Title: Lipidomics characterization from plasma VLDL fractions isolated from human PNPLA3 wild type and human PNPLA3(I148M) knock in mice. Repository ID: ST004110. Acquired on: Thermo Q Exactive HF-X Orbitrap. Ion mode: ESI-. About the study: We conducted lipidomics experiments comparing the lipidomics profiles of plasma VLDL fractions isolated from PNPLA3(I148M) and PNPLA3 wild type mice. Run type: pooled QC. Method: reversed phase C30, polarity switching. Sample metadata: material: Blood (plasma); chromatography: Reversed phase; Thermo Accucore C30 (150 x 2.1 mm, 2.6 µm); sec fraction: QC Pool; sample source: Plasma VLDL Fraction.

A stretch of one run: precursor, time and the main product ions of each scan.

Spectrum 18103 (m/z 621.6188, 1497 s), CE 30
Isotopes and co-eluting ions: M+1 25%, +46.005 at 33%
Peak m/z	I
59.0127	999
91.0210	269
99.1110	130
162.1675	137
181.0082	147
522.5660	127
591.6085	263
621.6169	622

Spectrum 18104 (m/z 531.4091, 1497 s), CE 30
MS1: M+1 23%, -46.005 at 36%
Peak m/z	I
79.9479	726
79.9513	833
102.8930	844
335.7338	999
374.0843	841

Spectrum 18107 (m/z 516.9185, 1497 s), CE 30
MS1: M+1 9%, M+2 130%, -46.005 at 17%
Peak m/z	I
128.0930	701
149.9908	766
226.9887	999
250.0653	748
344.4057	825

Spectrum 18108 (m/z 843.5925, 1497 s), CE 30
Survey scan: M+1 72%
Peak m/z	I
70.9056	83
100.9325	613
102.0633	92
115.9196	999
158.9748	643
210.8786	760
210.8913	394
259.1113	112
387.9228	104
463.3529	111
541.6306	96

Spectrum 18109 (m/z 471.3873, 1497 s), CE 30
Peak m/z	I
91.0210	500
93.0167	246
143.1329	74
145.8531	68
210.2667	999
249.9671	73
358.8363	71
361.3485	75
379.3583	607
389.3112	103

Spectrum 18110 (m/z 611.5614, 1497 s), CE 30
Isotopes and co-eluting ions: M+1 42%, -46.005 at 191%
Peak m/z	I
91.0210	448
93.0167	449
133.0681	94
210.2184	92
210.2350	167
210.2531	519
262.2125	75
373.3091	79
393.0711	82
519.5134	201
543.0808	77
591.5572	131
602.3972	79
611.5599	999

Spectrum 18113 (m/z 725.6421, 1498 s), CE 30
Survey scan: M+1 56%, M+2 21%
Peak m/z	I
72.9264	78
104.0354	92
208.0502	86
210.2215	999
210.2341	475
210.2430	113
327.8236	88
403.3599	82

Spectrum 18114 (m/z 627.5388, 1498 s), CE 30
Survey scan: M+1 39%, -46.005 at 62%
Peak m/z	I
91.0209	999
143.8716	377
166.0235	422
169.0014	387
212.8588	449
261.9727	518
293.3167	457
307.8661	418
315.1460	403
417.2194	441
460.1124	437
469.3035	435
603.9776	640

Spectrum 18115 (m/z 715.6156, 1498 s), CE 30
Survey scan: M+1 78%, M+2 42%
Peak m/z	I
70.8882	831
100.9325	747
106.8571	695
115.9196	999
162.1726	826
238.8366	787
420.7137	759
514.7981	711
555.8376	838
595.3582	743
613.4225	777

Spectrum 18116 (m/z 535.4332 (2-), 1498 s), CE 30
Peak m/z	I
75.4724	106
99.7846	127
123.3906	110
140.1390	96
167.5098	113
210.5067	209
210.5263	555
210.5441	159
214.5583	161
214.5681	244
214.5788	182
281.0619	114
285.9674	113
302.5981	312
467.4476	999
490.2925	123
563.7322	119

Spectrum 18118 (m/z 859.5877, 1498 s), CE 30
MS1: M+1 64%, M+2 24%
Peak m/z	I
99.9246	31
100.9326	652
115.9196	999
158.9746	704
355.3386	30
642.9552	34
651.7441	35

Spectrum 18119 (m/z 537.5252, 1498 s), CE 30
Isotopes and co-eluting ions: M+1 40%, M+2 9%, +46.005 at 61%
Peak m/z	I
52.9337	70
59.0127	999
71.8989	73
91.0210	160
128.1705	91
129.9746	92
141.0231	82
172.9926	78
403.3214	76
415.0307	75
507.5150	331
537.5253	842

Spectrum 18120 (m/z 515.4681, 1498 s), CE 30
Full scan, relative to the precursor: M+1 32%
Peak m/z	I
72.0435	80
172.8159	105
210.8056	999
210.8184	161
228.7708	83
234.7981	82
261.1052	100
271.2137	77
295.9481	77
311.1686	205

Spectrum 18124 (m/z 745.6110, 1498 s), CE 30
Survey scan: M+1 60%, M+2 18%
Peak m/z	I
61.9883	787
109.9870	690
177.1923	768
198.8550	843
344.0907	718
520.4251	899
544.6157	787
590.6815	919
696.3646	858
699.6039	999

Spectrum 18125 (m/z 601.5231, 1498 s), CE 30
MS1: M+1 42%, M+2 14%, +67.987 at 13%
Peak m/z	I
75.9480	612
128.8918	583
321.1997	500
371.1500	545
371.1771	594
457.1193	571
479.1834	683
506.9705	613
547.6092	999
555.1890	627
566.8962	599

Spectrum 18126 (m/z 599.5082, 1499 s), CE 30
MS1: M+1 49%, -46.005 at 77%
Peak m/z	I
60.9892	463
91.0210	999
170.0847	473
301.2128	467
381.2322	545
390.0777	501
465.2945	535
507.1559	567

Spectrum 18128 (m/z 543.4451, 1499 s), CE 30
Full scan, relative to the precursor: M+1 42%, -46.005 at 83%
Peak m/z	I
78.0051	875
91.0209	999
181.0681	667
206.9689	732
252.2422	847
471.3620	759

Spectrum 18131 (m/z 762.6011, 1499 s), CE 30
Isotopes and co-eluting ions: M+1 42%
Peak m/z	I
61.9872	999

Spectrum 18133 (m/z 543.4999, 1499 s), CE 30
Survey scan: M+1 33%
Peak m/z	I
64.9470	767
65.9660	999
300.9399	850
470.3904	849
508.1118	771

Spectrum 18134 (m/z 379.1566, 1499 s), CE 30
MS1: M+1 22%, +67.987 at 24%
Peak m/z	I
121.8877	58
125.0702	57
164.9862	68
174.9555	799
203.0421	65
311.1687	999
315.2032	68

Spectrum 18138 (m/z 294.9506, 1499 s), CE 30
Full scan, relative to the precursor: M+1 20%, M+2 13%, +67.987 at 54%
Peak m/z	I
91.0014	128
99.0116	104
100.9325	323
115.9198	330
158.9772	999
211.8625	181
211.8744	932

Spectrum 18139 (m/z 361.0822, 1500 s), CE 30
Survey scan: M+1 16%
Peak m/z	I
100.9326	924
115.9197	991
158.9749	999
166.9424	332
236.1049	539

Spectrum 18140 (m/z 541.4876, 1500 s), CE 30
Peak m/z	I
51.0595	99
86.8848	93
91.0209	963
93.0003	114
93.0167	583
159.9350	86
449.4352	527
521.4768	209
541.4822	999

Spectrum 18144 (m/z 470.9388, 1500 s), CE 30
Peak m/z	I
91.0210	447
93.0168	453
121.0178	140
141.8548	119
191.8125	135
195.1187	148
210.9899	999
211.0029	570
301.9692	123
379.3578	712
410.4490	142

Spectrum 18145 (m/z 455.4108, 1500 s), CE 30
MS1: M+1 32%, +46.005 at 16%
Peak m/z	I
51.0604	63
52.0824	56
52.9095	55
59.0127	64
91.0211	67
112.9843	135
137.1374	59
211.2281	61
217.2139	54
275.8687	60
357.7239	63
365.3828	84
455.4102	999

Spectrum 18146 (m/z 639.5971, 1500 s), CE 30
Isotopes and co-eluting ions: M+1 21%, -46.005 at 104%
Peak m/z	I
50.0488	115
56.9016	95
77.0675	103
91.0211	325
91.1074	101
93.0167	420
133.0683	120
162.0292	91
165.8734	117
506.2158	111
536.1836	114
543.0538	133
547.5453	170
619.5840	137
639.5909	999

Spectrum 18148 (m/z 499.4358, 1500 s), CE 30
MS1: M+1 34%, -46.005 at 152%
Peak m/z	I
81.9224	26
91.0209	113
93.0167	511
212.8296	141
212.8422	54
212.8463	26
337.3456	26
391.9111	29
407.3894	137
413.1858	27
479.4287	143
499.4353	999

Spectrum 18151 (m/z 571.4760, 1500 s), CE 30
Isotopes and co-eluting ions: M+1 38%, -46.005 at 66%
Peak m/z	I
82.9999	999
91.0212	952
285.8487	692
533.6660	771
569.8489	869

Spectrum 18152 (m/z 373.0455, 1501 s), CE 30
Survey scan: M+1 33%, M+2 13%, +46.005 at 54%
Peak m/z	I
93.0165	111
94.9884	82
98.8846	98
216.9686	82
220.9650	85
225.0074	345
281.0696	99
315.1404	82
316.0646	97
357.0142	999

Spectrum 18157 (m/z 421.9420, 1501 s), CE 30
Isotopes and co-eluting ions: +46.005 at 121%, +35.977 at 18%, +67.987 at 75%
Peak m/z	I
56.9330	71
93.0075	74
96.0484	84
117.1234	69
144.0776	73
214.8670	179
217.9792	999
269.2491	76
285.9666	355
348.4220	69
381.2265	83

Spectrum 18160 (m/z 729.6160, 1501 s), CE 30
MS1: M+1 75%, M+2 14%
Peak m/z	I
92.1147	144
176.2024	187
212.7560	333
212.7683	999
291.0442	168
420.2876	154
420.9629	173

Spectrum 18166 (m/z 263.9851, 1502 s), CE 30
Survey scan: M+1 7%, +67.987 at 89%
Peak m/z	I
128.0092	999
195.9971	43

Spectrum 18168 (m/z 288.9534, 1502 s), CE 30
Peak m/z	I
93.0166	319
107.8879	138
112.9846	716
151.8209	135
152.9205	130
207.9858	142
212.2687	359
215.1144	399
225.0072	999
245.0846	171
246.0861	443
272.7230	158

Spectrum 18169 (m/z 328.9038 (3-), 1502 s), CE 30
Peak m/z	I
82.2713	96
89.7535	90
90.9324	172
98.2763	117
101.6408	130
102.9326	142
106.5579	109
109.4404	99
111.7535	96
120.2841	95
128.3610	96
146.9227	999
148.9379	159
156.6077	100
192.9284	342
210.9150	119
214.6821	456
215.1144	146
227.4152	101
280.7987	121
302.5984	144
379.0991	115
621.9164	118
810.6789	131

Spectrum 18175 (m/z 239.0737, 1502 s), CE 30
Peak m/z	I
54.0391	42
60.0876	49
61.0860	39
64.9099	40
69.0334	99
91.0209	48
93.0166	197
101.0604	42
102.9558	652
103.0390	50
112.9845	65
131.8745	44
148.8446	36
180.9467	43
188.1905	38
191.0722	91
195.1383	165
223.0280	999
239.0753	328

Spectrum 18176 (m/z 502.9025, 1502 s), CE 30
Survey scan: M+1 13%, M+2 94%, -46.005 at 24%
Peak m/z	I
55.9613	826
182.9682	922
289.9510	905
315.2447	999
439.0174	901

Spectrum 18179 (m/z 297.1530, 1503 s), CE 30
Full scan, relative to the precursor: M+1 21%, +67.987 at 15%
Peak m/z	I
51.0155	23
112.0268	26
121.9624	32
158.8930	35
160.9755	73
185.9251	28
211.2094	31
211.2177	98
211.2304	177
232.9247	44
281.0156	47
297.1530	999

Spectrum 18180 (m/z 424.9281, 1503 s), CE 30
Peak m/z	I
59.0127	999
74.0058	140
97.0859	144
112.9847	766
162.1514	196
197.7906	160
230.7567	147

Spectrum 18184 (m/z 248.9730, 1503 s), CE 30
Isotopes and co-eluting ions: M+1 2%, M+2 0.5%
Peak m/z	I
112.9846	129
210.9046	9
248.9731	999

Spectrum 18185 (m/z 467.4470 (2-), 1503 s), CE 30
Peak m/z	I
73.4520	63
87.0441	80
95.0022	66
105.5330	61
112.9846	235
115.9197	67
121.2756	62
122.3851	64
143.4710	64
155.4341	65
162.1555	61
193.4217	68
214.7442	302
246.3020	62
275.4338	66
285.9665	302
381.2322	69
384.4883	64
398.3326	67
399.2099	73
420.7542	64
423.4219	280
437.4377	81
467.4464	999
680.7543	66
837.3210	69
849.6662	71
922.9335	65

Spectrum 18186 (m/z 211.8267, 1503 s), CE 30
Peak m/z	I
78.9178	251
111.0769	34
128.0092	87
147.8871	31
211.8266	999

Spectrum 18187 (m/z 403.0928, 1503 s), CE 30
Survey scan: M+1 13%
Peak m/z	I
52.0300	198
54.9850	221
81.0735	252
100.9325	853
111.0392	245
115.9197	999
158.9747	900
189.0204	285

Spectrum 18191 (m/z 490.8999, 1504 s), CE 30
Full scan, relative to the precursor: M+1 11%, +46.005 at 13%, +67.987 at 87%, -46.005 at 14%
Peak m/z	I
61.0141	110
69.9424	134
72.9374	98
101.1012	134
112.9846	109
145.1785	122
155.0924	109
173.1271	119
210.0047	119
218.9497	999
256.7557	128
286.9377	451
330.1325	117
432.4749	120
460.9203	117

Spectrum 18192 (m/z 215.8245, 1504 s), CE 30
Peak m/z	I
54.4639	40
61.4172	37
64.6979	33
66.1699	34
80.9157	237
160.1055	48
211.5819	319
215.8243	999

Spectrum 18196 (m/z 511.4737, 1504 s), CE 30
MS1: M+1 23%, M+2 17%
Peak m/z	I
51.9524	193
59.9938	211
65.9165	217
66.0874	193
70.9340	256
72.9922	218
75.0077	217
93.9910	198
164.9420	186
325.9594	327
432.4471	198
452.8413	244
459.0782	225
484.5581	221
511.4748	999

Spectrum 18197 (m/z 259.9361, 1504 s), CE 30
Peak m/z	I
54.0621	80
113.1529	73
126.9041	358
167.1531	74
201.8593	87
219.9720	75
259.9359	999

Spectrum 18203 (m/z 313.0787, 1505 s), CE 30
Peak m/z	I
59.0128	226
60.8905	269
66.8920	250
91.0211	999
126.9738	230
129.1172	235
267.0385	265

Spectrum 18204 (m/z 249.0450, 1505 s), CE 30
Peak m/z	I
112.9846	999
210.2360	98

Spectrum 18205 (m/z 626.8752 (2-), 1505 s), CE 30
Peak m/z	I
108.1164	122
113.1415	124
170.8937	120
182.0494	118
188.1148	118
203.4673	116
210.2251	122
214.5582	220
214.5702	414
218.9506	142
272.6851	112
286.9370	999
302.6076	121
354.9252	385
369.9588	116
417.4600	115
424.1115	153
441.2367	118
441.7465	126
539.5732	120
567.0663	135
623.5675	117
708.1157	121
773.6984	125
826.9854	119
925.4039	147
973.2147	114
1065.9856	122

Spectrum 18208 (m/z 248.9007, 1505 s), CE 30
Peak m/z	I
112.9846	999

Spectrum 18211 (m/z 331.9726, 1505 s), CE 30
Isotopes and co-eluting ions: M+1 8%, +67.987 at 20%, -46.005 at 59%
Peak m/z	I
128.0091	999
163.8337	124
173.2248	122
197.0997	120
211.7657	110
212.2020	125
212.2239	256
212.2449	102
217.9792	306
275.0963	111
